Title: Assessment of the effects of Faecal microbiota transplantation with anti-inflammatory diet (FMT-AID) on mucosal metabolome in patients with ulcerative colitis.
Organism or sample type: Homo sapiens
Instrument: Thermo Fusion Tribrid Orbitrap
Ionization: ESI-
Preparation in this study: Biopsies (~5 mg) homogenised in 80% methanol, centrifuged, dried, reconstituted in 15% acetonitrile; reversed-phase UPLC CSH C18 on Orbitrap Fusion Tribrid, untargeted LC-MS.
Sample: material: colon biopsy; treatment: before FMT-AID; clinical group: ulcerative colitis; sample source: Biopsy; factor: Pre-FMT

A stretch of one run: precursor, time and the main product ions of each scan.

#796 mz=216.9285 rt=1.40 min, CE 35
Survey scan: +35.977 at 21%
│ MZ │ Intensity │
│ 78.959 │ 1000 │
│ 80.974 │ 54 │
│ 96.960 │ 276 │
│ 96.969 │ 850 │
│ 127.870 │ 55 │
│ 154.898 │ 144 │
│ 170.884 │ 27 │
│ 170.893 │ 127 │
│ 198.917 │ 35 │

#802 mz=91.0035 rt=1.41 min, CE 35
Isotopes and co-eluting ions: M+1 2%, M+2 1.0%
│ MZ │ Intensity │
│ 53.893 │ 560 │
│ 71.886 │ 584 │
│ 72.993 │ 1000 │
│ 78.981 │ 530 │
│ 89.100 │ 588 │

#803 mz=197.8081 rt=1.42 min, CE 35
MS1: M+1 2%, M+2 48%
│ MZ │ Intensity │
│ 78.959 │ 109 │
│ 160.842 │ 390 │
│ 162.839 │ 1000 │
│ 197.808 │ 390 │

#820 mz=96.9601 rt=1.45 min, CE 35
│ MZ │ Intensity │
│ 78.959 │ 1000 │
│ 79.957 │ 49 │
│ 96.960 │ 120 │

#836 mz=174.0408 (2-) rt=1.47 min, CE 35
│ MZ │ Intensity │
│ 58.030 │ 374 │
│ 59.014 │ 210 │
│ 61.988 │ 80 │
│ 71.014 │ 88 │
│ 88.040 │ 1000 │
│ 114.019 │ 159 │
│ 115.003 │ 107 │
│ 116.928 │ 77 │
│ 130.051 │ 161 │
│ 174.041 │ 222 │

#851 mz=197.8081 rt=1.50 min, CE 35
│ MZ │ Intensity │
│ 78.959 │ 56 │
│ 160.842 │ 382 │
│ 162.839 │ 1000 │
│ 197.808 │ 400 │

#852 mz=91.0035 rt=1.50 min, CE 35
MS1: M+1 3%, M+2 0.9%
│ MZ │ Intensity │
│ 50.014 │ 584 │
│ 50.738 │ 627 │
│ 51.793 │ 629 │
│ 58.160 │ 599 │
│ 65.104 │ 752 │
│ 72.993 │ 1000 │
│ 75.501 │ 635 │
│ 85.404 │ 856 │
│ 88.797 │ 638 │

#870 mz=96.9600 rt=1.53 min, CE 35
│ MZ │ Intensity │
│ 78.959 │ 1000 │
│ 79.957 │ 123 │
│ 96.960 │ 303 │

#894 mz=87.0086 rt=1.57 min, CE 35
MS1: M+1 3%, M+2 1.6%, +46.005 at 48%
│ MZ │ Intensity │
│ 52.371 │ 179 │
│ 56.316 │ 146 │
│ 56.353 │ 153 │
│ 59.065 │ 170 │
│ 59.329 │ 157 │
│ 80.066 │ 158 │
│ 87.008 │ 1000 │

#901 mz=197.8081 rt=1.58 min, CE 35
│ MZ │ Intensity │
│ 78.959 │ 33 │
│ 160.842 │ 390 │
│ 162.839 │ 1000 │
│ 197.808 │ 427 │

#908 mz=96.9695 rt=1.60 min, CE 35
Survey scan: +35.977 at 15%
│ MZ │ Intensity │
│ 78.959 │ 1000 │
│ 79.957 │ 245 │
│ 96.969 │ 85 │

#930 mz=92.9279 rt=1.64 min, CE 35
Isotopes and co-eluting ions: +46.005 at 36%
│ MZ │ Intensity │
│ 51.283 │ 155 │
│ 52.635 │ 142 │
│ 56.787 │ 156 │
│ 62.247 │ 145 │
│ 63.520 │ 144 │
│ 71.583 │ 161 │
│ 74.188 │ 156 │
│ 85.936 │ 143 │
│ 88.094 │ 147 │
│ 92.928 │ 1000 │

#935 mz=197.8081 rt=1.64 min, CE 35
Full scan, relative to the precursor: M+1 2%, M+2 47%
│ MZ │ Intensity │
│ 78.959 │ 26 │
│ 160.842 │ 379 │
│ 162.839 │ 1000 │
│ 197.808 │ 419 │

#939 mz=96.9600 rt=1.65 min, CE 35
│ MZ │ Intensity │
│ 78.959 │ 1000 │
│ 79.957 │ 318 │
│ 96.960 │ 762 │

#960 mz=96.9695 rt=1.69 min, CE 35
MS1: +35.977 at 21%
│ MZ │ Intensity │
│ 78.959 │ 1000 │
│ 79.957 │ 359 │

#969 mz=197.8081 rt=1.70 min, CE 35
│ MZ │ Intensity │
│ 78.959 │ 29 │
│ 160.842 │ 378 │
│ 162.839 │ 1000 │
│ 197.808 │ 404 │

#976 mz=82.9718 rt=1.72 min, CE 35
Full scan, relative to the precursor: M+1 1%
│ MZ │ Intensity │
│ 52.123 │ 800 │
│ 52.142 │ 945 │
│ 53.127 │ 846 │
│ 55.678 │ 874 │
│ 68.749 │ 1000 │
│ 70.979 │ 893 │

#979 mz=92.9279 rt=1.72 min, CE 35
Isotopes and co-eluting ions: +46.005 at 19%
│ MZ │ Intensity │
│ 52.331 │ 99 │
│ 77.567 │ 87 │
│ 77.935 │ 103 │
│ 87.723 │ 98 │
│ 92.928 │ 1000 │

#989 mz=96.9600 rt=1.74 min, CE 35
│ MZ │ Intensity │
│ 78.959 │ 1000 │
│ 79.957 │ 422 │
│ 96.960 │ 953 │

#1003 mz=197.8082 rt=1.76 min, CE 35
│ MZ │ Intensity │
│ 78.959 │ 31 │
│ 160.842 │ 381 │
│ 162.839 │ 1000 │
│ 197.808 │ 421 │

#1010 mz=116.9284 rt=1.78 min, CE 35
│ MZ │ Intensity │
│ 73.029 │ 100 │
│ 78.959 │ 23 │
│ 80.974 │ 74 │
│ 99.925 │ 1000 │
│ 116.928 │ 861 │

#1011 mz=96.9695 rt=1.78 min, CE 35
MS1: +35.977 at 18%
│ MZ │ Intensity │
│ 78.959 │ 1000 │
│ 79.957 │ 507 │

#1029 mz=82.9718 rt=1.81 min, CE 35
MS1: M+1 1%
│ MZ │ Intensity │
│ 50.296 │ 912 │
│ 53.703 │ 860 │
│ 56.325 │ 866 │
│ 57.019 │ 872 │
│ 66.908 │ 1000 │
│ 78.520 │ 889 │

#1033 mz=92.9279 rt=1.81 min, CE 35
│ MZ │ Intensity │
│ 51.256 │ 180 │
│ 57.694 │ 182 │
│ 81.276 │ 213 │
│ 92.928 │ 1000 │

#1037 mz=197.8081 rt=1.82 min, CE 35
│ MZ │ Intensity │
│ 78.959 │ 33 │
│ 160.842 │ 376 │
│ 162.839 │ 1000 │
│ 197.808 │ 397 │

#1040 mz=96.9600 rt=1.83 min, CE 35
│ MZ │ Intensity │
│ 78.959 │ 801 │
│ 79.957 │ 459 │
│ 96.960 │ 1000 │

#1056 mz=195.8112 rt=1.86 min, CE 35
│ MZ │ Intensity │
│ 128.035 │ 102 │
│ 158.846 │ 21 │
│ 160.842 │ 1000 │
│ 195.811 │ 287 │

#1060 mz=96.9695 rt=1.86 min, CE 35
│ MZ │ Intensity │
│ 78.959 │ 1000 │
│ 79.957 │ 559 │

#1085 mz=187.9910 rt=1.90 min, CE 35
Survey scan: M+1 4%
│ MZ │ Intensity │
│ 57.975 │ 30 │
│ 76.917 │ 25 │
│ 100.103 │ 23 │
│ 117.133 │ 27 │
│ 125.873 │ 61 │
│ 128.035 │ 1000 │
│ 144.033 │ 23 │
│ 145.817 │ 24 │
│ 152.030 │ 33 │
│ 187.991 │ 45 │

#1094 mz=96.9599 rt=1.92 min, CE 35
│ MZ │ Intensity │
│ 78.959 │ 682 │
│ 79.957 │ 388 │
│ 96.960 │ 1000 │

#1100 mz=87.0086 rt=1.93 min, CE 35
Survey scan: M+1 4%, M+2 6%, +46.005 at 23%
│ MZ │ Intensity │
│ 53.578 │ 180 │
│ 55.006 │ 176 │
│ 58.258 │ 187 │
│ 59.492 │ 174 │
│ 64.287 │ 190 │
│ 72.426 │ 200 │
│ 87.008 │ 1000 │

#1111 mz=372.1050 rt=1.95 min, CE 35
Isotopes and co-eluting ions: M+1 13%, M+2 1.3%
│ MZ │ Intensity │
│ 128.035 │ 1000 │

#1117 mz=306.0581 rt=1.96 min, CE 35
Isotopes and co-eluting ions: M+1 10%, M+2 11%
│ MZ │ Intensity │
│ 61.988 │ 1000 │

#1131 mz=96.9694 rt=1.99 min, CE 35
│ MZ │ Intensity │
│ 78.959 │ 1000 │
│ 79.957 │ 622 │

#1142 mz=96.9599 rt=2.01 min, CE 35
│ MZ │ Intensity │
│ 78.959 │ 680 │
│ 79.957 │ 427 │
│ 96.960 │ 1000 │

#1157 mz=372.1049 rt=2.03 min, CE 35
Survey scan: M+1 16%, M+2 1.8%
│ MZ │ Intensity │
│ 128.035 │ 1000 │
│ 173.536 │ 24 │

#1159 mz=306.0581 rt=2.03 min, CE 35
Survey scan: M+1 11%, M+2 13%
│ MZ │ Intensity │
│ 61.988 │ 1000 │
│ 173.541 │ 25 │

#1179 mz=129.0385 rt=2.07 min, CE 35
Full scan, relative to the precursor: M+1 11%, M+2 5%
│ MZ │ Intensity │
│ 82.030 │ 62 │
│ 84.045 │ 67 │
│ 85.029 │ 49 │
│ 129.038 │ 1000 │

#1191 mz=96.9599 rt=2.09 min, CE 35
│ MZ │ Intensity │
│ 78.959 │ 620 │
│ 79.957 │ 422 │
│ 96.960 │ 1000 │

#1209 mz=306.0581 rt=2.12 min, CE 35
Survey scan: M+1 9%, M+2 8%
│ MZ │ Intensity │
│ 61.988 │ 1000 │
│ 173.542 │ 45 │

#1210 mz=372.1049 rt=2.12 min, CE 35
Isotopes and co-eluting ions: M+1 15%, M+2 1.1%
│ MZ │ Intensity │
│ 128.035 │ 1000 │

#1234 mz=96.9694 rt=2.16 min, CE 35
│ MZ │ Intensity │
│ 78.959 │ 1000 │
│ 79.957 │ 797 │

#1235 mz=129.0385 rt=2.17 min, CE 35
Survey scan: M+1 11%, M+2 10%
│ MZ │ Intensity │
│ 85.029 │ 201 │
│ 129.038 │ 1000 │

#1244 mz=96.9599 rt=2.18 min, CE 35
│ MZ │ Intensity │
│ 78.959 │ 545 │
│ 79.957 │ 426 │
│ 96.960 │ 1000 │

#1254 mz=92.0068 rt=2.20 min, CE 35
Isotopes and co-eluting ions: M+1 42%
│ MZ │ Intensity │
│ 58.683 │ 660 │
│ 64.607 │ 1000 │
│ 75.507 │ 734 │
│ 76.895 │ 774 │
│ 77.604 │ 905 │

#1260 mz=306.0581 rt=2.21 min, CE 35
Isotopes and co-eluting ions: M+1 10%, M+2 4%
│ MZ │ Intensity │
│ 61.988 │ 1000 │
│ 173.539 │ 29 │

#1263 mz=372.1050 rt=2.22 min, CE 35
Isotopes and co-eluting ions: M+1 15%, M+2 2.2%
│ MZ │ Intensity │
│ 128.035 │ 1000 │

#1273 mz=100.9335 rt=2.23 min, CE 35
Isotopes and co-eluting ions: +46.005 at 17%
│ MZ │ Intensity │
│ 50.848 │ 358 │
│ 52.455 │ 383 │
│ 57.034 │ 1000 │
│ 59.409 │ 357 │
│ 60.682 │ 381 │
│ 65.995 │ 341 │
│ 67.544 │ 393 │
│ 90.827 │ 391 │
│ 96.842 │ 482 │

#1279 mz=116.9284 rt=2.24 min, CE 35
│ MZ │ Intensity │
│ 71.050 │ 23 │
│ 73.029 │ 838 │
│ 99.008 │ 73 │
│ 99.925 │ 1000 │
│ 116.928 │ 896 │

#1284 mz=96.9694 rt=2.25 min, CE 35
│ MZ │ Intensity │
│ 78.959 │ 1000 │
│ 79.957 │ 838 │

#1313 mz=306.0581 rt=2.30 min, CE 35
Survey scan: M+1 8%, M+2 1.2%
│ MZ │ Intensity │
│ 61.988 │ 1000 │

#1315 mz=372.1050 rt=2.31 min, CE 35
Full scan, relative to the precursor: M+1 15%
│ MZ │ Intensity │
│ 128.035 │ 1000 │

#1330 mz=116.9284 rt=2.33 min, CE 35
│ MZ │ Intensity │
│ 73.029 │ 366 │
│ 99.009 │ 30 │
│ 99.925 │ 1000 │
│ 116.928 │ 808 │

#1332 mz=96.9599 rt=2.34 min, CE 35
│ MZ │ Intensity │
│ 78.959 │ 492 │
│ 79.957 │ 445 │
│ 96.960 │ 1000 │

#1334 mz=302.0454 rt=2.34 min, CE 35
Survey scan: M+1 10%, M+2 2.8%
│ MZ │ Intensity │
│ 57.975 │ 1000 │
│ 151.026 │ 113 │

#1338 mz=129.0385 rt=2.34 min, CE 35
│ MZ │ Intensity │
│ 57.906 │ 131 │
│ 85.029 │ 159 │
│ 90.095 │ 154 │
│ 129.038 │ 1000 │

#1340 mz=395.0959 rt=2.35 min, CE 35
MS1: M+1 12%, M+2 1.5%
│ MZ │ Intensity │
│ 108.020 │ 65 │
│ 151.026 │ 1000 │

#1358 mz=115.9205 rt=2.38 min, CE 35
│ MZ │ Intensity │
│ 55.014 │ 101 │
│ 71.014 │ 1000 │
│ 97.931 │ 147 │
│ 99.926 │ 387 │
│ 115.920 │ 475 │

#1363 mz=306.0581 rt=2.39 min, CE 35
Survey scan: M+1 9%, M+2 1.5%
│ MZ │ Intensity │
│ 61.988 │ 1000 │
│ 173.539 │ 24 │

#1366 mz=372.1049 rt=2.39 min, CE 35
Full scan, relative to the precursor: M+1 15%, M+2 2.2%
│ MZ │ Intensity │
│ 128.035 │ 1000 │
